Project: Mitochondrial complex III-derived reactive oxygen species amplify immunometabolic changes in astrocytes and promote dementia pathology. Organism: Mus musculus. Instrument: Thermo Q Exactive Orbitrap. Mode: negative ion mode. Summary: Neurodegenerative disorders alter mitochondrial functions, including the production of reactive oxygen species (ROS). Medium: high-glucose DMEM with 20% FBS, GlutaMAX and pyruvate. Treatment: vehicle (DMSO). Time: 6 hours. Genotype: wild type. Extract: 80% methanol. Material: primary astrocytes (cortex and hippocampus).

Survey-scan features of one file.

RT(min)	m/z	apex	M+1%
6.73	740.213	5.7e4	-
6.73	309.057	4.2e4	-
6.73	718.160	3.6e4	-
6.73	598.201	3.6e4	-
6.73	263.996	3.5e4	-
6.73	282.038	3.4e4	-
6.73	252.087	3.1e4	-
6.75	249.049	3.5e5	9
6.75	204.065	2.1e5	-
6.75	164.058	4.3e4	-
6.75	201.088	4.2e4	-
6.75	158.939	3.5e4	-
6.75	410.080	3.2e4	-
6.77	224.027	3.8e4	-
6.77	164.087	3.7e4	-
6.79	334.078	5.0e4	-
6.81	379.143	4.6e4	-
6.83	267.090	1.1e5	-
6.83	519.168	4.6e4	-
6.83	231.017	3.3e4	-
6.85	229.020	2.2e5	-
6.85	317.148	2.0e5	17
6.87	377.156	1.1e5	34
6.87	169.011	1.0e5	-
6.87	130.126	9.5e4	-
6.87	311.023	7.3e4	-
6.87	601.171	4.4e4	-
6.87	371.031	3.1e4	-
6.89	184.061	4.6e4	-
6.89	486.143	4.5e4	-
6.89	459.159	4.2e4	-
6.89	262.129	4.0e4	-
6.89	240.085	3.7e4	-
6.89	168.999	3.2e4	-
6.91	130.080	1.9e5	12
6.91	202.108	6.1e4	-
6.91	181.017	3.4e4	-
6.91	218.139	3.2e4	-
6.91	235.953	3.2e4	-
6.93	160.061	1.4e5	-
6.93	189.034	1.2e5	-
6.93	158.118	1.1e5	-
6.93	567.186	1.1e5	-
6.93	110.975	7.8e4	-
6.93	370.075	5.2e4	-
6.93	475.213	5.2e4	-
6.93	190.043	5.0e4	-
6.93	486.185	4.7e4	-
6.93	294.093	4.6e4	-
6.93	228.064	4.5e4	-
6.93	487.181	3.9e4	-
6.95	274.096	2.4e5	12
6.95	425.175	1.0e5	28
6.95	356.098	8.1e4	-
6.95	340.086	3.5e4	-
6.95	638.259	3.1e4	-
6.97	283.163	4.3e5	15
6.97	343.172	2.8e5	20
6.97	273.100	2.6e5	18
6.97	122.025	2.5e5	-
6.97	170.079	1.6e5	-
6.97	188.046	1.5e5	-
6.97	226.075	9.5e4	-
6.97	180.033	7.4e4	-
6.97	258.083	6.7e4	-
6.97	171.077	4.7e4	-
6.97	344.132	4.4e4	-
6.97	557.216	4.3e4	-
6.97	569.184	3.9e4	-
6.97	556.256	3.6e4	-
6.97	308.065	3.4e4	-
6.97	285.088	3.1e4	-
6.97	650.191	3.0e4	-
6.99	132.012	3.6e5	-
6.99	485.183	1.2e5	-
6.99	130.097	8.0e4	-
6.99	225.097	5.6e4	-
6.99	214.015	4.8e4	-
6.99	507.177	4.0e4	-
6.99	173.093	3.5e4	-
6.99	296.171	3.0e4	-
6.99	195.033	3.0e4	-
7.01	88.004	3.9e5	-
7.01	130.125	8.2e4	-
7.01	452.078	4.8e4	-
7.03	165.077	4.0e5	-
7.03	127.015	4.0e5	-
7.03	201.015	5.9e4	-
7.03	247.166	4.7e4	-
7.03	100.933	3.9e4	-
7.05	215.065	2.6e5	12
7.05	217.108	4.4e4	-
7.05	170.996	3.8e4	-
7.07	201.035	6.4e4	-
7.09	133.050	1.2e5	-
7.09	254.080	8.6e4	-
7.11	176.092	2.7e5	7
7.11	437.213	9.2e4	24
7.11	218.112	6.1e4	-
7.11	464.099	5.7e4	-
7.11	207.077	5.6e4	-
7.11	256.077	3.7e4	-
7.13	382.096	1.5e5	31
7.13	322.077	1.0e5	-
7.13	382.109	6.7e4	-
7.13	360.115	6.1e4	-
7.13	303.080	3.4e4	-
7.13	485.048	3.4e4	-
7.13	442.105	3.3e4	-
7.13	168.041	3.2e4	-
7.13	383.029	3.0e4	-
7.15	300.106	3.1e5	15
7.15	300.093	1.9e5	19
7.15	146.082	6.3e4	-
7.15	318.028	6.2e4	-
7.15	190.051	4.8e4	-
7.18	267.073	2.1e5	12
7.18	88.040	1.1e5	-
7.18	201.015	7.6e4	-
7.18	219.100	3.6e4	-
7.20	144.030	7.6e4	-
7.20	218.094	6.4e4	-
7.20	141.011	3.1e4	-
7.26	130.097	4.7e4	-
7.26	130.107	3.6e4	-
7.26	278.063	3.4e4	-
7.26	218.054	3.2e4	-
7.26	357.101	3.0e4	-
7.28	485.183	1.2e5	49
7.28	437.107	6.2e4	-
7.28	130.098	5.8e4	-
7.28	130.075	4.8e4	-
7.28	450.076	3.7e4	-
7.28	203.103	3.6e4	-
7.28	228.064	3.4e4	-
7.28	731.191	3.2e4	47
7.30	130.094	1.7e5	-
7.30	567.186	1.2e5	53
7.30	130.095	1.0e5	-
7.30	130.048	1.0e5	-
7.30	425.175	8.6e4	27
7.30	498.110	6.8e4	31
7.30	275.073	3.6e4	-
7.30	507.177	3.3e4	-
7.32	130.083	4.1e5	6
7.32	283.163	3.6e5	15
7.32	343.172	2.4e5	25
7.32	496.113	2.2e5	-
7.32	132.094	1.1e5	-
7.32	518.107	1.1e5	-
7.32	649.189	8.4e4	47
7.32	274.103	5.0e4	-
7.32	294.093	4.9e4	-
7.32	316.889	3.9e4	-
7.32	438.102	3.7e4	-
7.32	709.197	3.4e4	-
7.32	698.268	3.3e4	-
7.32	738.260	3.3e4	57
7.32	600.110	3.2e4	-
7.34	436.104	2.4e5	-
7.34	556.256	3.5e4	-
7.34	638.259	3.0e4	-
7.36	414.110	3.0e5	36
7.36	627.194	4.5e4	63
7.38	497.115	8.5e4	-
7.38	227.092	5.9e4	-
7.38	148.007	4.2e4	-
7.38	519.109	3.2e4	-
7.40	127.015	4.1e5	-
7.40	115.040	3.5e5	-
7.40	556.121	4.7e4	-
7.40	733.158	3.5e4	64
7.42	578.116	1.0e5	55
7.44	146.046	3.0e4	-
7.46	121.050	2.9e5	-
7.46	169.062	8.3e4	-
7.46	220.975	3.2e4	-
7.48	225.024	4.9e4	-
7.48	662.085	3.3e4	-
7.50	190.072	1.8e5	-
7.50	190.018	1.6e5	-
7.50	329.021	3.3e4	-
7.50	463.008	3.1e4	-
7.52	201.035	6.9e4	-
7.52	143.021	5.0e4	-
7.57	408.114	7.9e4	31
7.57	591.013	5.5e4	62
7.57	408.127	5.4e4	-
7.57	531.004	3.9e4	41
7.61	122.025	2.3e5	-
7.61	142.051	2.2e5	-
7.61	282.134	4.1e4	-
7.61	307.067	4.0e4	-
7.61	490.117	3.3e4	-
7.63	216.087	1.4e5	-
7.63	206.082	5.9e4	-
7.63	569.108	4.9e4	56
7.63	591.103	3.1e4	-
7.65	345.094	4.0e5	25
7.65	427.096	1.9e5	26
